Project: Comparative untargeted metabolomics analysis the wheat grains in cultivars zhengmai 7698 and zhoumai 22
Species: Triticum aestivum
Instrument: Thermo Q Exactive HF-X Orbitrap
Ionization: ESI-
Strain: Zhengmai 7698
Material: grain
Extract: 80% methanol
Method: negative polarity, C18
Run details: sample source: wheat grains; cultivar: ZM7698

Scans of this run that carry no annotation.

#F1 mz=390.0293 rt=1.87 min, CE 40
344.0236:100 215.1353:81 215.1618:44 298.0399:42 310.0405:39 300.9831:37 183.9937:25 241.0154:22 390.0328:16 167.2046:12 208.9907:11 204.8832:11 243.0879:10 120.0320:10 58.9081:10

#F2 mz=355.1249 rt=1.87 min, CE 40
355.1270:100 217.8218:54 217.8475:41 111.0088:38 75.0081:38 300.9967:30 290.0360:14 112.9133:14 94.0158:13 313.1917:13 91.8835:13

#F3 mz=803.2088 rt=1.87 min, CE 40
300.9931:100 223.9017:33 291.1534:30 250.0394:26

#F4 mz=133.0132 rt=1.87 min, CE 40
62.4887:100 84.9994:41 111.6672:40 97.0364:35

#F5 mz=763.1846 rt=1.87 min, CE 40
96.9590:100 300.9705:38 96.9694:31 301.0131:21 711.0820:17 606.0227:16 78.9585:12 185.0253:12 752.6057:11 516.5118:11 94.8744:10 76.0557:10

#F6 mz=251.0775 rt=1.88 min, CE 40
251.0795:100 115.0038:69 59.0130:51 89.0240:49 71.0131:39 96.9596:38 111.0090:38 182.9938:34 183.0283:25

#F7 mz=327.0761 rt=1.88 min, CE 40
327.0759:100 300.9769:36 152.9176:27 71.0131:26 59.0130:25 301.0128:24 85.0285:19 131.8793:17

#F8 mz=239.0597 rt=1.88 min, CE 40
136.9917:100 74.9904:89 239.0599:69 154.9964:47 166.9128:37 96.9595:36 130.9924:34 58.9951:33 159.0227:33 78.9583:32 210.8959:27 68.0517:26

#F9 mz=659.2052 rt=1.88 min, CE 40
300.9967:100 556.9693:34 512.6099:31 381.4486:30 362.7114:29 342.9296:29 243.1323:29 211.8460:26

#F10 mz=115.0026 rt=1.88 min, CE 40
62.4009:100 71.0131:92 52.5521:68 52.7836:66 98.5667:62 72.5585:61 93.5538:60 83.8887:60 54.8496:59 101.7185:59

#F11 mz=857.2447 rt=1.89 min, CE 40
216.9405:100 216.9153:23 301.0026:22 300.9688:18 86.8983:16 367.7723:15 239.7767:14

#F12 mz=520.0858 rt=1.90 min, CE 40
217.1391:100 191.0219:33 300.9998:30 111.0084:26 232.8861:15 295.1496:13 63.0155:10

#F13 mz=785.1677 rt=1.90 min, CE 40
214.7693:100 300.9737:84 301.0126:82 448.8181:45 314.2316:44 367.3705:40 59.9120:39 434.2902:38 245.1853:37

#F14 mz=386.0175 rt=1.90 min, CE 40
218.0064:100 328.0640:66 218.0318:46 300.9970:43 190.8494:24 297.1465:24 146.1597:23 181.0583:23 325.0980:23 277.9810:22 162.0190:22

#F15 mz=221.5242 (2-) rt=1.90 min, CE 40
217.7119:100 92.9947:61 71.0132:40 192.9312:36 59.0130:35 101.0240:33 301.0052:29 156.9919:28 113.0015:27 75.0081:24 206.0237:23 174.9192:23 85.0295:19 87.0080:16 300.9697:15 58.3397:14 203.0602:14 73.0291:14 113.0242:14 233.2204:14 62.3747:13 131.0346:12 194.9854:12 63.6809:11 202.3987:11 55.9454:11

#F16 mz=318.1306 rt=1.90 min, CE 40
215.2206:100 300.9785:23 301.0141:17 300.1233:17 79.0864:10 128.0355:10 225.0899:10 81.1081:9 53.0170:8

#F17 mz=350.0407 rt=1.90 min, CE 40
350.0413:100 304.0526:34 181.9910:31 128.0361:27 300.9699:26 160.0086:23 301.0138:22 199.0173:19 144.0458:17 167.0447:17 150.0183:15 316.0571:12 124.9816:8 338.0690:8 128.9915:8 266.0742:7

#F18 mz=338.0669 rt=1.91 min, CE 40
300.9757:100 301.0176:32 272.0934:23 174.0178:20 50.9454:17 140.0509:16

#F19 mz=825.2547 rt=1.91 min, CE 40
216.8978:100 301.0070:29 216.9249:19 365.9024:14 115.8707:13 300.9726:13 388.9594:12 191.0693:12

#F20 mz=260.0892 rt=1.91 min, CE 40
128.0358:100 260.0916:96 242.0809:94 216.9073:63 115.0034:56 216.8686:55 198.0889:43 131.0455:42 141.0664:40 50.9420:29

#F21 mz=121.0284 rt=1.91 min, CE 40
121.0284:100 62.4111:13 114.5377:6 59.1150:5 72.6275:5

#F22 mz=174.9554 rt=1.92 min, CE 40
146.9603:100 118.9652:30 174.9555:16

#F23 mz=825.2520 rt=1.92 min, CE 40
300.9697:100 301.0139:89 710.6004:88 286.7392:33 366.0504:31 76.9715:29 73.9064:26

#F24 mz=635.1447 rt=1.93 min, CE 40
219.1939:100 300.9892:93 219.2160:44 382.7233:29 369.4501:28 88.1044:26

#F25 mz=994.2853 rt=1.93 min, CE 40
216.8502:100 300.9815:22 818.8551:14 224.1304:13 589.4462:13

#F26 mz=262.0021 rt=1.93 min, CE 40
172.0067:100 128.0354:53 234.0100:44 189.9585:22

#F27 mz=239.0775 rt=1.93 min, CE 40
136.9909:100 74.9905:60 96.9600:53 113.9629:27 72.9927:23 221.0693:22 58.9953:19 194.9568:19 103.0228:17 147.0903:17 158.9274:17

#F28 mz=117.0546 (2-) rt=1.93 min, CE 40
217.5770:100 217.6039:98 62.3748:39 73.0289:30 113.7918:26 54.2216:26 135.3624:25 91.9661:25 87.2194:22

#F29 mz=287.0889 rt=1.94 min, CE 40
241.0862:100 279.9391:44 87.0084:43 219.0790:41 218.9853:35 124.9426:35

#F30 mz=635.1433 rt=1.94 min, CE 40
300.9937:100 158.9496:15 277.0884:15 621.0598:13 209.9260:12

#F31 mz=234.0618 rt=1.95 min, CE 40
234.0646:100 216.0529:87 80.9644:56 161.8939:52

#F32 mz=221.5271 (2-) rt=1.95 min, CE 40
300.9973:100 92.9947:67 192.9312:40 62.4804:32 113.0019:31 59.0131:31 101.0240:30 174.9193:29 85.0291:27 206.0258:22 71.0132:22 156.9923:19 124.0024:18 141.7690:16 176.9098:15 141.0188:15 178.0626:14 60.7452:14 174.4913:14 64.2379:13

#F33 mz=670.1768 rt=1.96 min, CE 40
300.9847:100 425.3035:22 348.9913:20 337.1091:19 309.9598:18 75.0182:17 149.0780:17 102.0188:16 50.0089:16

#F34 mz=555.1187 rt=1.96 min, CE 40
300.9878:100 87.0081:30 213.0035:21 425.8071:15 327.2539:13 238.2491:12 415.3386:12

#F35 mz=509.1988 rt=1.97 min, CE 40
214.1448:100 214.1712:62 301.0065:33 445.1895:26 339.7925:12 376.3472:12 59.9026:11 78.1036:9

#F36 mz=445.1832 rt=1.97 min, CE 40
218.0256:100 445.1888:70 218.0003:31 59.0130:30 175.1372:20 56.0836:16 137.8387:15

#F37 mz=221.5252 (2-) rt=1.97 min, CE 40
92.9947:100 192.9309:74 113.0020:53 71.0130:41 59.0130:39 174.9196:37 206.0222:37 218.0062:37 300.9883:36 101.0237:35 113.0238:32 202.9161:25 197.4556:23 85.0290:22 218.0442:21 261.5901:20 89.6116:20 158.9235:20 193.0499:20 70.8735:19 217.7608:19 137.8503:18 122.8043:18 68.3647:18 136.0160:17 57.2015:16 80.2621:16

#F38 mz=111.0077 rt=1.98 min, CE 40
62.4212:100 111.0085:74 99.2160:65 70.8380:65

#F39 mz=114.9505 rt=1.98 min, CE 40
71.0132:100 108.0351:84 52.0024:73 84.0085:68

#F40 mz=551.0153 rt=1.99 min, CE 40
215.0660:100 215.0397:77 358.9937:45 301.0053:36 300.9697:27 505.1780:19 59.0130:18 518.5091:16

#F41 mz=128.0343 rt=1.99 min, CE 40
103.1538:100 67.5972:97 99.3848:94 57.0338:93 102.9821:93 62.3743:91 117.6858:89

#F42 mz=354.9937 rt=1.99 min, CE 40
354.9945:100 300.9823:24 250.9245:24 111.0088:23 99.9255:21 241.0633:15 115.9202:14 233.9662:13 128.0357:13 157.1904:13 197.9170:12 57.0349:11

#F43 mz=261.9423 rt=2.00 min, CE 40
128.0359:100 87.9250:52 142.0514:46 101.0716:37 172.9548:37

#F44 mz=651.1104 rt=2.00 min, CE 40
221.5587:100 300.9826:87 221.5364:68 53.4844:45 539.8311:45 104.8197:42 168.6232:42 62.4780:41 53.3971:39 68.5935:38 76.3379:36

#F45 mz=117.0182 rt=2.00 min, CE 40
70.3836:100 67.7819:93 56.2953:93

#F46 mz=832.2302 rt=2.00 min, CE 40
300.9870:100 426.2169:54 99.0884:53 582.5213:51 411.6551:50 533.8183:49

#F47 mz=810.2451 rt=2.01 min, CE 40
214.0419:100 300.9794:30 59.9109:9 585.7639:8

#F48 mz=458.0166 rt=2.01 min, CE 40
359.9969:100 300.9966:91 412.0160:84 320.7821:57 96.9594:47 237.8065:43 318.8274:43

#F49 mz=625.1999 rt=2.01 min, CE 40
300.9846:100 368.6904:53 124.9405:44 330.9794:39 275.6953:33 119.9442:33

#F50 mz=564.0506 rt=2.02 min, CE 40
300.9952:100 460.0417:38 350.0447:35 564.0547:34 555.5795:24 163.8038:21 309.7913:18 469.2237:18 64.0229:16

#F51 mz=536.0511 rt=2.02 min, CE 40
215.2003:100 300.9959:30 191.0207:22 111.0089:11 425.7555:10 331.2851:9
